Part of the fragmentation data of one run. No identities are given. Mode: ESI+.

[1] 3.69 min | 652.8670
mass | 244.1117 | 409.2004 | 583.3235 | 508.2725 | 381.2051 | 455.2599 | 342.1709 | 169.1095 | 116.0396 | 227.0845 | 245.1029 | 70.0265 | 310.1280 | 197.1071 | 584.3220 | 229.1369 | 309.1679 | 86.0608 | 410.2050 | 226.1001 | 120.0499 | 480.2780 | 607.3442 | 211.1236 | 296.1838 | 509.2769 | 472.2865 | 427.2656
INTENSITY | 1000 | 556 | 475 | 431 | 357 | 350 | 347 | 325 | 284 | 283 | 280 | 221 | 221 | 211 | 211 | 208 | 208 | 183 | 163 | 151 | 133 | 128 | 116 | 115 | 105 | 105 | 104 | 103

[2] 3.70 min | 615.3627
mass | 342.1711 | 116.0397 | 583.3228 | 455.2594 | 227.0844 | 120.0506 | 211.1242 | 245.1117 | 183.1270 | 427.2646 | 217.1150 | 70.0261 | 226.1004 | 169.1090 | 584.3243 | 472.2870 | 195.0920 | 86.0608 | 456.2632 | 314.1750 | 197.1074 | 308.1848 | 555.3293 | 343.1730 | 537.2993 | 230.0949 | 296.1833 | 261.1179
INTENSITY | 1000 | 911 | 820 | 657 | 605 | 510 | 447 | 435 | 413 | 385 | 334 | 333 | 284 | 281 | 280 | 279 | 272 | 270 | 261 | 238 | 225 | 225 | 209 | 203 | 202 | 199 | 194 | 192

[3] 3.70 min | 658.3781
mass | 245.0965 | 583.3231 | 342.1717 | 455.2592 | 229.1353 | 183.1257 | 70.0265 | 120.0506 | 189.0649 | 584.3253 | 86.0606 | 427.2634 | 169.1103 | 211.1242 | 246.1018 | 217.1132 | 486.2645 | 472.2863 | 360.1823 | 314.1735 | 197.1073 | 456.2638 | 638.3570 | 343.1743 | 227.0844 | 308.1857 | 555.3290 | 263.1239
INTENSITY | 1000 | 315 | 232 | 195 | 177 | 159 | 157 | 151 | 145 | 141 | 123 | 116 | 113 | 111 | 110 | 94 | 80 | 77 | 76 | 71 | 71 | 69 | 64 | 64 | 61 | 61 | 59 | 58

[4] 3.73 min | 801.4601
mass | 437.1985 | 169.1089 | 338.1238 | 409.2018 | 183.1270 | 342.2293 | 211.1256 | 550.2843 | 189.0653 | 438.2021 | 229.1349 | 70.0262 | 197.1086 | 263.1232 | 360.1807 | 551.2847 | 86.0608 | 607.3076 | 227.0853 | 799.4857 | 343.2267 | 230.0976 | 120.0498 | 244.1118 | 410.2030 | 583.3281 | 231.1508 | 339.1277
INTENSITY | 1000 | 841 | 730 | 687 | 646 | 620 | 537 | 454 | 374 | 370 | 344 | 295 | 262 | 255 | 237 | 189 | 185 | 184 | 162 | 159 | 141 | 139 | 135 | 134 | 133 | 130 | 129 | 129

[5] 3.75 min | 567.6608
mass | 169.1096 | 437.1981 | 338.1241 | 231.1520 | 409.2020 | 86.0607 | 197.1072 | 70.0262 | 510.7995 | 118.0551 | 183.1266 | 404.7197 | 511.3017 | 170.1122 | 438.1997 | 211.1241 | 339.1277 | 496.8027 | 241.0645 | 559.3282 | 310.2015 | 195.0551 | 461.2636 | 550.2848 | 461.7661 | 388.7340 | 213.0668 | 410.2034
INTENSITY | 1000 | 448 | 442 | 341 | 339 | 311 | 309 | 236 | 209 | 193 | 182 | 148 | 142 | 111 | 109 | 100 | 96 | 95 | 94 | 94 | 86 | 85 | 84 | 84 | 74 | 72 | 72 | 72

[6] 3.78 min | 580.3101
mass | 169.1100 | 86.0608 | 231.1523 | 70.0265 | 424.2053 | 118.0549 | 500.2813 | 167.0565 | 195.0546 | 213.0680 | 338.1234 | 500.9530 | 183.1272 | 197.1074 | 478.2289 | 241.0624 | 499.2422 | 263.1247
INTENSITY | 1000 | 710 | 465 | 461 | 387 | 366 | 326 | 243 | 232 | 210 | 197 | 186 | 177 | 176 | 176 | 165 | 135 | 135

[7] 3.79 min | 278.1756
mass | 191.0638 | 233.1142 | 218.0896 | 117.0392 | 105.0372 | 205.0804 | 91.0192 | 155.0594 | 179.0618 | 278.1759 | 204.0721 | 203.0647 | 178.0544 | 192.0696 | 129.0406 | 193.0788 | 115.0228 | 234.1174 | 217.0818 | 219.0935 | 141.0424 | 251.0646 | 206.0840 | 190.0559 | 180.0657 | 118.0431 | 207.0951 | 103.0212
INTENSITY | 1000 | 785 | 739 | 681 | 526 | 512 | 450 | 384 | 379 | 356 | 321 | 299 | 299 | 254 | 238 | 168 | 136 | 120 | 114 | 106 | 95 | 91 | 82 | 58 | 57 | 55 | 54 | 53

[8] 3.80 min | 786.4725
mass | 231.1523 | 441.3015 | 211.1241 | 183.1265 | 393.2417 | 478.2619 | 86.0606 | 421.2376 | 566.3168 | 324.2169 | 280.1510 | 614.8442 | 566.8179 | 615.3461 | 552.3190 | 671.3893 | 70.0264 | 442.3053 | 671.8882 | 360.1825 | 479.2644 | 232.1552 | 552.8212 | 308.1494 | 209.0717 | 461.2628 | 394.2448 | 185.1425
INTENSITY | 1000 | 602 | 549 | 470 | 417 | 394 | 379 | 344 | 279 | 263 | 243 | 236 | 226 | 219 | 213 | 208 | 206 | 160 | 158 | 135 | 131 | 129 | 128 | 127 | 125 | 111 | 109 | 106

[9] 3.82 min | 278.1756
mass | 191.0634 | 233.1140 | 218.0892 | 117.0388 | 205.0800 | 105.0371 | 91.0194 | 155.0593 | 179.0618 | 278.1756 | 204.0717 | 203.0649 | 192.0685 | 178.0545 | 129.0407 | 193.0787 | 115.0227 | 219.0927 | 234.1184 | 217.0822 | 206.0837 | 141.0421 | 84.0448 | 190.0552 | 251.0657 | 118.0424 | 231.0995 | 153.0431
INTENSITY | 1000 | 708 | 702 | 600 | 547 | 542 | 457 | 374 | 372 | 341 | 323 | 306 | 284 | 272 | 225 | 154 | 142 | 116 | 112 | 107 | 93 | 90 | 69 | 67 | 64 | 56 | 56 | 52

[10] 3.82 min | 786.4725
mass | 231.1518 | 183.1261 | 211.1243 | 441.3012 | 86.0604 | 478.2614 | 393.2426 | 421.2385 | 189.0646 | 566.3190 | 360.1816 | 324.2160 | 70.0265 | 280.1510 | 566.8203 | 229.1360 | 614.8438 | 232.1557 | 552.3192 | 671.3873 | 263.1240 | 615.3452 | 552.8214 | 442.3045 | 671.8866 | 479.2645 | 209.0725 | 308.1488
INTENSITY | 1000 | 623 | 548 | 548 | 452 | 381 | 338 | 309 | 280 | 269 | 266 | 261 | 229 | 220 | 196 | 182 | 169 | 168 | 165 | 163 | 162 | 158 | 150 | 150 | 137 | 118 | 108 | 105

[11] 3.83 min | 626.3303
mass | 273.1198 | 623.0316 | 301.1163 | 183.1264 | 211.1237 | 398.1744 | 274.1223 | 326.1954 | 624.0337 | 206.0355 | 302.1203 | 116.0394 | 229.1355 | 541.0052 | 212.1275 | 70.0264 | 184.1303
INTENSITY | 1000 | 552 | 536 | 498 | 403 | 158 | 153 | 146 | 119 | 115 | 98 | 91 | 90 | 64 | 60 | 59 | 54

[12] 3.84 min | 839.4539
mass | 508.2732 | 409.2013 | 583.3227 | 607.3445 | 381.2050 | 509.2762 | 489.2339 | 480.2778 | 227.0845 | 169.1094 | 410.2046 | 584.3256 | 310.1278 | 608.3475 | 455.2606 | 809.4236 | 263.1266 | 340.1768 | 342.1716 | 490.2374 | 296.1837 | 382.2085 | 197.1075 | 481.2802 | 292.1158 | 810.4269 | 682.3959 | 268.1869
INTENSITY | 1000 | 874 | 530 | 402 | 352 | 308 | 306 | 247 | 225 | 207 | 197 | 194 | 179 | 169 | 134 | 130 | 130 | 124 | 90 | 83 | 77 | 70 | 68 | 64 | 63 | 63 | 61 | 59

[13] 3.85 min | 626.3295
mass | 623.0319 | 273.1202 | 301.1165 | 183.1267 | 211.1239 | 624.0341 | 229.1361 | 541.0064 | 398.1741 | 274.1234 | 116.0398 | 326.1967 | 206.0358 | 302.1198 | 70.0266 | 622.0274 | 212.1282
INTENSITY | 1000 | 671 | 359 | 342 | 281 | 225 | 154 | 128 | 102 | 101 | 87 | 84 | 78 | 66 | 62 | 51 | 45

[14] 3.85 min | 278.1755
mass | 191.0635 | 251.0649 | 205.0798 | 233.1131 | 105.0369 | 91.0190 | 117.0389 | 218.0899 | 155.0598 | 205.0547 | 178.0564 | 129.0414 | 278.1747 | 233.0522 | 203.0658 | 192.0670 | 179.0609 | 204.0720 | 234.1174 | 115.0231 | 252.0685 | 141.0412 | 217.0812 | 193.0788 | 130.9726 | 219.0927 | 106.0405 | 103.0221
INTENSITY | 1000 | 659 | 590 | 582 | 580 | 517 | 514 | 511 | 342 | 318 | 317 | 316 | 302 | 284 | 257 | 239 | 233 | 217 | 167 | 146 | 139 | 131 | 124 | 122 | 113 | 106 | 86 | 84

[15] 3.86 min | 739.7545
mass | 583.3217 | 229.1362 | 227.0841 | 189.0658 | 263.1259 | 86.0606 | 150.0318 | 584.3277 | 342.1704 | 211.1247 | 455.2622 | 199.0863 | 489.2344 | 183.1270 | 70.0267 | 718.3615 | 400.1523 | 472.2861 | 245.1094 | 424.7403 | 638.3528 | 197.1072 | 72.0419 | 340.1742 | 523.8126 | 718.8663 | 120.0506 | 733.4286
INTENSITY | 1000 | 575 | 570 | 490 | 474 | 395 | 390 | 376 | 336 | 323 | 304 | 289 | 275 | 252 | 233 | 212 | 165 | 161 | 160 | 160 | 152 | 150 | 149 | 144 | 133 | 131 | 130 | 125

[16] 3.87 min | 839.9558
mass | 508.2729 | 409.2017 | 583.3221 | 607.3434 | 381.2050 | 489.2338 | 227.0838 | 509.2762 | 480.2773 | 169.1092 | 310.1270 | 584.3230 | 410.2058 | 263.1261 | 340.1770 | 455.2602 | 608.3484 | 342.1707 | 809.4182 | 382.2069 | 197.1074 | 296.1839 | 810.4183 | 199.0867 | 86.0603 | 481.2798 | 555.3263 | 268.1877
INTENSITY | 1000 | 800 | 425 | 351 | 319 | 278 | 256 | 221 | 210 | 209 | 187 | 169 | 165 | 151 | 140 | 127 | 121 | 95 | 84 | 82 | 72 | 70 | 68 | 65 | 62 | 60 | 59 | 58

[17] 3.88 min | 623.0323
mass | 540.0035 | 623.0312 | 477.9848 | 558.0150 | 475.9892 | 393.9629 | 189.0651 | 455.9816 | 415.9652 | 413.9698 | 331.9422 | 541.0039 | 351.9489 | 457.9776 | 289.9294 | 229.1363 | 353.9456 | 287.9348 | 291.9254 | 269.9221 | 478.9831 | 171.0534
INTENSITY | 1000 | 980 | 386 | 305 | 227 | 217 | 204 | 185 | 135 | 132 | 118 | 107 | 88 | 72 | 63 | 56 | 46 | 46 | 46 | 42 | 41 | 41

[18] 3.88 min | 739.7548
mass | 189.0657 | 583.3236 | 229.1355 | 263.1255 | 227.0835 | 86.0604 | 150.0321 | 183.1258 | 211.1247 | 584.3251 | 736.4077 | 199.0855 | 455.2600 | 70.0267 | 342.1701 | 245.1111 | 120.0497 | 718.3625 | 340.1770 | 489.2342 | 472.2852 | 718.8667 | 737.4073 | 638.3494 | 719.3698 | 427.2619 | 326.1930 | 645.0162
INTENSITY | 1000 | 868 | 814 | 649 | 591 | 527 | 451 | 446 | 439 | 405 | 364 | 362 | 333 | 333 | 330 | 308 | 292 | 271 | 263 | 237 | 205 | 199 | 186 | 179 | 177 | 170 | 165 | 160

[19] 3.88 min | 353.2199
mass | 179.0955 | 351.2043 | 235.0905 | 353.2203 | 180.0981 | 120.0516 | 86.0615 | 123.0254 | 207.0916 | 236.0914 | 129.0738 | 333.1899 | 146.0326 | 84.0444 | 131.0557 | 229.0453 | 193.0519 | 137.0802 | 247.1042 | 279.1826 | 130.9727 | 197.1001 | 210.0473 | 268.1509 | 351.1346 | 70.0280 | 110.0397 | 169.0586
INTENSITY | 1000 | 625 | 558 | 500 | 136 | 120 | 98 | 94 | 88 | 86 | 84 | 77 | 74 | 68 | 68 | 68 | 64 | 62 | 61 | 60 | 58 | 58 | 57 | 56 | 55 | 53 | 51 | 51

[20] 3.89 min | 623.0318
mass | 540.0034 | 623.0319 | 477.9849 | 558.0154 | 475.9894 | 455.9825 | 393.9630 | 189.0648 | 415.9652 | 413.9702 | 331.9425 | 541.0056 | 351.9501 | 457.9787 | 289.9319 | 353.9457 | 287.9343 | 373.9561 | 269.9221 | 395.9575 | 333.9394 | 290.9150 | 125.9628
INTENSITY | 1000 | 914 | 373 | 314 | 219 | 208 | 196 | 157 | 137 | 131 | 121 | 110 | 90 | 65 | 61 | 50 | 48 | 47 | 44 | 43 | 42 | 42 | 40

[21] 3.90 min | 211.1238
mass | 211.1234 | 154.0486 | 70.0263 | 98.0258 | 138.1004 | 86.0607 | 183.1258 | 114.0609 | 155.1274 | 166.1007 | 153.0404 | 185.0472 | 72.0061 | 137.0419 | 130.9710 | 134.9966 | 167.0947 | 167.1304 | 92.9840 | 86.9656 | 136.0107 | 127.0555 | 194.0954 | 168.1162 | 167.0369 | 74.9723 | 155.0490
INTENSITY | 1000 | 746 | 596 | 564 | 502 | 351 | 302 | 239 | 119 | 109 | 97 | 95 | 92 | 88 | 84 | 78 | 78 | 75 | 74 | 73 | 71 | 68 | 68 | 58 | 55 | 53 | 53

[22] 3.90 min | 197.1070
mass | 154.0479 | 124.0823 | 98.0269 | 169.1090 | 70.0265 | 197.1065 | 141.1109 | 153.0385 | 72.0429 | 98.9409 | 153.0760 | 100.0413 | 130.9720 | 135.0629 | 195.0924 | 111.9947 | 132.9303 | 148.9859 | 155.0495 | 134.9686 | 127.0661
INTENSITY | 1000 | 565 | 530 | 521 | 517 | 432 | 248 | 204 | 148 | 125 | 115 | 98 | 93 | 65 | 65 | 62 | 60 | 60 | 54 | 52 | 52

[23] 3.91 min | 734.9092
mass | 189.0649 | 644.0098 | 229.1369 | 86.0601 | 263.1235 | 70.0263 | 188.0820 | 622.0320 | 583.3217 | 227.0846 | 183.1267 | 120.0520 | 190.0679 | 680.4022 | 326.1932 | 86.0248 | 342.1607 | 652.4035 | 169.1085 | 245.1019 | 645.0174 | 129.0747 | 718.3625 | 573.3369 | 197.1061 | 488.2422 | 211.1252 | 601.3320
INTENSITY | 1000 | 331 | 171 | 108 | 99 | 94 | 94 | 87 | 76 | 76 | 76 | 68 | 67 | 60 | 59 | 58 | 54 | 50 | 50 | 48 | 46 | 46 | 44 | 44 | 43 | 42 | 42 | 40

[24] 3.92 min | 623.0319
mass | 540.0039 | 623.0314 | 477.9850 | 558.0153 | 393.9623 | 475.9897 | 455.9832 | 413.9706 | 331.9427 | 415.9677 | 351.9506 | 541.0054 | 289.9287 | 189.0653 | 290.9140 | 457.9758 | 291.9259 | 269.9231 | 353.9447 | 373.9563 | 333.9368 | 311.9334 | 287.9340
INTENSITY | 1000 | 954 | 358 | 317 | 230 | 217 | 206 | 141 | 124 | 117 | 92 | 85 | 84 | 75 | 54 | 53 | 52 | 46 | 46 | 44 | 41 | 41 | 41

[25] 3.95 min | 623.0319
mass | 540.0031 | 623.0315 | 477.9848 | 558.0149 | 393.9624 | 475.9897 | 455.9829 | 189.0650 | 413.9699 | 415.9657 | 331.9422 | 541.0061 | 351.9507 | 289.9299 | 457.9782 | 290.9150 | 353.9449 | 333.9388 | 373.9553 | 329.9461 | 269.9223
INTENSITY | 1000 | 886 | 361 | 312 | 222 | 193 | 189 | 173 | 138 | 136 | 118 | 99 | 76 | 69 | 50 | 49 | 48 | 44 | 42 | 42 | 40

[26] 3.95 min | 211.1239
mass | 154.0469 | 211.1251 | 138.1000 | 98.0255 | 70.0267 | 114.0597 | 183.1268 | 86.0603 | 139.1026 | 185.0489 | 153.0390 | 194.0989 | 155.0527 | 155.1270 | 167.0372 | 72.0073 | 99.0310 | 130.9744 | 165.0563 | 115.0619 | 166.0990 | 96.9607 | 169.0526 | 112.9588 | 122.0562
INTENSITY | 1000 | 985 | 796 | 668 | 560 | 430 | 332 | 243 | 144 | 127 | 122 | 114 | 110 | 110 | 97 | 89 | 83 | 76 | 71 | 70 | 61 | 60 | 60 | 54 | 54

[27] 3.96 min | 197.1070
mass | 154.0477 | 98.0260 | 197.1065 | 70.0259 | 124.0824 | 169.1098 | 141.1110 | 72.0427 | 153.0388 | 152.0803 | 132.9284 | 195.0906 | 155.0515 | 137.0405 | 180.0785 | 148.9855
INTENSITY | 1000 | 420 | 389 | 347 | 336 | 314 | 170 | 158 | 151 | 87 | 86 | 79 | 55 | 54 | 50 | 45

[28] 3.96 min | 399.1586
mass | 266.1133 | 185.0485 | 267.1164 | 213.0465 | 248.1017 | 167.0352 | 195.0327
INTENSITY | 1000 | 254 | 200 | 161 | 127 | 126 | 59

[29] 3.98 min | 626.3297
mass | 623.0313 | 273.1197 | 183.1264 | 301.1167 | 211.1242 | 206.0354 | 624.0334 | 398.1743 | 274.1229 | 188.0237 | 116.0396 | 326.1956 | 541.0064 | 302.1193 | 229.1367 | 70.0264 | 184.1291 | 212.1280 | 622.0274 | 478.9857 | 559.0176
INTENSITY | 1000 | 928 | 729 | 574 | 533 | 221 | 218 | 184 | 176 | 175 | 152 | 138 | 127 | 117 | 104 | 96 | 82 | 78 | 58 | 46 | 43

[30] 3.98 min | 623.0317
mass | 540.0038 | 623.0317 | 273.1198 | 183.1266 | 477.9851 | 301.1165 | 558.0154 | 211.1240 | 475.9889 | 393.9628 | 455.9832 | 413.9695 | 331.9424 | 415.9658 | 206.0354 | 398.1752 | 541.0067 | 326.1950 | 189.0646 | 116.0394 | 289.9300 | 188.0230 | 351.9510 | 274.1240 | 457.9772 | 70.0264 | 229.1365 | 302.1185
INTENSITY | 1000 | 939 | 541 | 388 | 373 | 349 | 328 | 298 | 211 | 198 | 180 | 125 | 120 | 119 | 112 | 109 | 104 | 94 | 94 | 81 | 81 | 77 | 69 | 61 | 56 | 56 | 56 | 53

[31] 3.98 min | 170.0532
mass | 131.0564 | 117.0390 | 91.0184 | 130.9723 | 148.9843 | 115.9993 | 106.9933 | 115.0224 | 112.9585 | 103.0216 | 98.0275 | 166.9996 | 129.0438 | 97.9862 | 88.9793 | 70.0255 | 105.0360 | 124.0469 | 116.0321 | 82.9445 | 104.0265 | 170.0546 | 83.9795 | 71.9133 | 152.0432 | 114.0025 | 92.9861 | 80.9970
INTENSITY | 1000 | 750 | 679 | 520 | 389 | 381 | 255 | 193 | 191 | 168 | 151 | 139 | 114 | 103 | 102 | 96 | 80 | 80 | 75 | 69 | 67 | 66 | 61 | 58 | 58 | 54 | 53 | 50

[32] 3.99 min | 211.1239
mass | 169.0517 | 193.0541 | 211.1239 | 98.0259 | 154.0469 | 70.0267 | 138.1002 | 167.0367 | 86.0591 | 114.0603 | 183.1267 | 194.0595 | 170.0540 | 192.0467 | 155.1288 | 185.0476 | 155.0570 | 115.0238 | 72.0057 | 166.0402 | 153.0429 | 127.0545 | 140.0215
INTENSITY | 1000 | 974 | 472 | 447 | 442 | 311 | 307 | 227 | 205 | 179 | 177 | 135 | 122 | 120 | 103 | 82 | 64 | 57 | 52 | 51 | 47 | 43 | 43

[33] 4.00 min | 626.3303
mass | 623.0317 | 273.1199 | 183.1264 | 301.1164 | 211.1242 | 206.0354 | 624.0338 | 188.0239 | 398.1746 | 274.1226 | 116.0400 | 326.1964 | 541.0078 | 70.0264 | 302.1197 | 229.1367 | 184.1299 | 212.1264 | 622.0289 | 399.1770 | 559.0198 | 478.9870 | 540.0051
INTENSITY | 1000 | 983 | 780 | 610 | 544 | 260 | 229 | 195 | 186 | 180 | 152 | 128 | 118 | 115 | 113 | 112 | 109 | 72 | 69 | 48 | 46 | 45 | 44

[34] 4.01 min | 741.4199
mass | 283.0938 | 380.1523 | 255.0967 | 381.1549 | 493.2404 | 284.0970 | 227.0994 | 465.2453 | 494.2432 | 256.1000 | 231.1523 | 606.3287 | 183.1263
INTENSITY | 1000 | 967 | 520 | 251 | 237 | 194 | 105 | 97 | 85 | 81 | 56 | 46 | 41

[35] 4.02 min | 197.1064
mass | 154.0480 | 98.0269 | 197.1055 | 124.0827 | 70.0266 | 169.1086 | 100.0426 | 72.0429 | 124.9884 | 141.1101 | 155.0523 | 107.0277 | 126.0492 | 153.0421 | 108.0370 | 126.0023 | 92.9838 | 195.0893 | 152.0335
INTENSITY | 1000 | 563 | 450 | 450 | 380 | 293 | 163 | 123 | 119 | 114 | 102 | 94 | 92 | 75 | 73 | 60 | 47 | 44 | 44

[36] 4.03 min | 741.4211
mass | 283.0937 | 380.1521 | 255.0965 | 381.1556 | 493.2408 | 284.0972 | 227.0989 | 256.1000 | 494.2436 | 465.2452 | 183.1266 | 606.3269 | 229.1362 | 231.1523
INTENSITY | 1000 | 804 | 519 | 241 | 217 | 192 | 104 | 86 | 77 | 70 | 48 | 45 | 41 | 41

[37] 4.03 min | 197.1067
mass | 154.0481 | 197.1060 | 98.0269 | 124.0826 | 70.0264 | 169.1084 | 141.1106 | 100.0420 | 153.0400 | 72.0420 | 126.0019 | 108.0380 | 111.9945 | 155.0510 | 137.0434 | 195.0910 | 99.0308 | 124.9879 | 126.0499 | 134.9722 | 125.0424 | 180.0773
INTENSITY | 1000 | 491 | 416 | 412 | 317 | 313 | 193 | 159 | 135 | 130 | 103 | 99 | 94 | 90 | 64 | 62 | 55 | 54 | 49 | 46 | 46 | 45

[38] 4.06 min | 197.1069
mass | 154.0475 | 98.0266 | 124.0817 | 197.1071 | 70.0263 | 169.1096 | 141.1118 | 100.0421 | 72.0417 | 153.0399 | 155.0513 | 125.0850 | 110.0297 | 125.0431 | 137.0446 | 121.0464 | 150.9430 | 151.0991
INTENSITY | 1000 | 598 | 504 | 448 | 372 | 315 | 187 | 145 | 135 | 111 | 75 | 65 | 58 | 55 | 50 | 49 | 48 | 41

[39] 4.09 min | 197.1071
mass | 154.0475 | 197.1079 | 98.0261 | 124.0821 | 169.1091 | 70.0272 | 141.1114 | 126.0480 | 153.0414 | 180.0813 | 111.9957 | 100.0434 | 72.0424 | 98.9413 | 165.0489 | 155.0488 | 136.0145 | 195.0890 | 67.0148 | 130.9737 | 137.0408 | 125.0382
INTENSITY | 1000 | 566 | 557 | 507 | 363 | 285 | 142 | 98 | 95 | 77 | 72 | 71 | 69 | 69 | 54 | 51 | 50 | 49 | 46 | 45 | 43 | 41

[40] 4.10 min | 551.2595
mass | 280.1304 | 308.1263 | 281.1339 | 244.1120 | 213.0458 | 185.0493 | 309.1292 | 229.1362 | 549.3747 | 264.0967 | 147.0490
INTENSITY | 1000 | 284 | 229 | 97 | 90 | 73 | 72 | 68 | 64 | 62 | 46

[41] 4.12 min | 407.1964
mass | 407.1964 | 351.1310 | 352.1338 | 263.0666 | 129.0732 | 405.2268 | 110.0397 | 405.2492 | 120.0501 | 86.0606 | 308.1125 | 350.1311 | 205.0161 | 231.1064 | 369.1915 | 102.0209 | 70.0252 | 333.1587 | 156.0122 | 279.1580 | 136.0483 | 197.1078
INTENSITY | 1000 | 119 | 40 | 16 | 16 | 15 | 14 | 13 | 12 | 11 | 11 | 10 | 8 | 8 | 8 | 8 | 6 | 6 | 6 | 6 | 5 | 5

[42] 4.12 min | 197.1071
mass | 154.0475 | 70.0260 | 169.1091 | 98.0269 | 197.1066 | 124.0824 | 72.0429 | 153.0392 | 141.1120 | 100.0422 | 170.1148 | 111.9951 | 125.0857 | 98.9421 | 195.0899 | 132.9292 | 137.0402 | 80.0127 | 152.0807 | 155.0504 | 84.0039
INTENSITY | 1000 | 570 | 474 | 447 | 442 | 439 | 227 | 177 | 128 | 125 | 96 | 94 | 84 | 71 | 64 | 59 | 57 | 45 | 43 | 43 | 42

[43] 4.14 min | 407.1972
mass | 407.1966 | 351.1301 | 405.2510 | 352.1354 | 405.2201 | 211.1228 | 197.1054 | 110.0389 | 308.1073 | 350.1239 | 263.0653 | 164.9587 | 120.0510 | 129.0726 | 181.0692 | 170.0279 | 70.0293 | 226.1345 | 338.1783 | 268.1283 | 139.0074 | 260.1296 | 183.1244 | 86.0245 | 148.9853 | 175.0486 | 201.1164 | 279.1079
INTENSITY | 1000 | 159 | 52 | 38 | 34 | 27 | 27 | 21 | 21 | 20 | 18 | 17 | 15 | 15 | 13 | 13 | 12 | 11 | 11 | 10 | 10 | 10 | 9 | 9 | 9 | 9 | 9 | 9

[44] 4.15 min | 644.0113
mass | 644.0103 | 229.1382 | 120.0499 | 129.0723 | 292.0941 | 263.1235 | 70.0252 | 531.2796 | 136.0476 | 171.0535 | 264.0981 | 86.0604 | 110.0389 | 116.0415 | 292.1515 | 267.1180 | 387.1945 | 461.2601 | 217.1109 | 244.1138 | 211.1230 | 155.0585 | 280.1256 | 417.2066 | 183.1252 | 641.2920 | 215.1193 | 127.0589
INTENSITY | 1000 | 938 | 853 | 787 | 760 | 711 | 631 | 618 | 520 | 498 | 478 | 471 | 426 | 416 | 389 | 380 | 376 | 371 | 355 | 338 | 331 | 324 | 320 | 307 | 304 | 302 | 300 | 298

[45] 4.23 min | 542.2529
mass | 542.2525 | 533.2474 | 520.2379 | 533.7482 | 528.2537 | 169.1081 | 534.2479 | 263.1232 | 511.2344 | 129.0718 | 70.0268 | 116.0393 | 528.7629 | 215.1210 | 211.1226 | 86.0615 | 229.1339 | 120.0492 | 266.1140 | 524.2393 | 520.7407 | 391.2039 | 127.0570 | 354.1474 | 183.1253 | 280.1323 | 324.1252 | 264.1291
INTENSITY | 1000 | 162 | 150 | 76 | 65 | 63 | 62 | 59 | 59 | 58 | 57 | 56 | 53 | 52 | 48 | 44 | 41 | 40 | 39 | 36 | 36 | 36 | 34 | 33 | 33 | 33 | 31 | 29

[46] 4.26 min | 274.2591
mass | 274.2590 | 256.2454 | 88.0402 | 130.9712 | 148.9858 | 117.0394 | 106.0546 | 235.1541 | 110.0377 | 218.0908 | 70.0288 | 91.0178 | 133.0731 | 102.0612
INTENSITY | 1000 | 223 | 153 | 105 | 87 | 79 | 76 | 72 | 72 | 72 | 67 | 64 | 64 | 54

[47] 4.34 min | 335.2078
mass | 335.2074 | 333.1553 | 333.1925 | 317.1966 | 148.9845 | 130.9743 | 74.0227 | 91.0166 | 69.0297 | 150.9868 | 291.1183 | 105.0391
INTENSITY | 1000 | 224 | 100 | 85 | 81 | 52 | 36 | 33 | 32 | 32 | 32 | 31

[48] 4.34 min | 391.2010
mass | 389.2127 | 391.2043 | 147.0869 | 197.1065 | 130.9774 | 213.0662 | 173.1096 | 211.9908 | 209.0689 | 305.1292
INTENSITY | 1000 | 244 | 72 | 69 | 57 | 55 | 48 | 48 | 47 | 46

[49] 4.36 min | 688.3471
mass | 335.1392 | 363.1356 | 183.1262 | 211.1242 | 268.0564 | 336.1421 | 326.1956 | 364.1384 | 116.0393 | 460.1930 | 229.1360 | 212.1271 | 250.0450 | 184.1302 | 70.0264 | 327.1980
INTENSITY | 1000 | 647 | 616 | 582 | 291 | 258 | 204 | 164 | 133 | 118 | 87 | 79 | 67 | 65 | 61 | 51

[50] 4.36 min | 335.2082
mass | 335.2065 | 333.1574 | 220.1146 | 333.1907 | 130.9733 | 174.1058 | 317.1925 | 117.0379 | 202.0887 | 249.1377 | 167.0326 | 129.0739 | 155.0556
INTENSITY | 1000 | 236 | 228 | 144 | 104 | 101 | 68 | 54 | 45 | 44 | 43 | 41 | 40

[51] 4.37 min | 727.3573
mass | 374.1521 | 183.1250 | 402.1470 | 211.1239 | 375.1550 | 326.1961 | 86.0607 | 129.0724 | 403.1517 | 116.0384 | 130.9722 | 307.0706 | 176.0151 | 622.0295 | 201.1029 | 229.1367 | 499.2028 | 148.9868 | 150.9806 | 197.1052 | 247.0590 | 171.0540 | 120.0523 | 500.2093 | 327.1949 | 433.1337 | 155.0521 | 70.0259
INTENSITY | 1000 | 493 | 488 | 438 | 275 | 172 | 157 | 156 | 154 | 145 | 135 | 126 | 115 | 92 | 90 | 89 | 80 | 71 | 65 | 62 | 60 | 59 | 59 | 59 | 59 | 58 | 57 | 57

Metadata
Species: Staphylococcus sp.
Mass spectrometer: impact HD
Medium: TSB
Setting: human skin isolate
Extract: SPE HLB, 100% MeOH elution
Material: culture extract of skin isolate
Project: Human Skin Microbiome Isolates
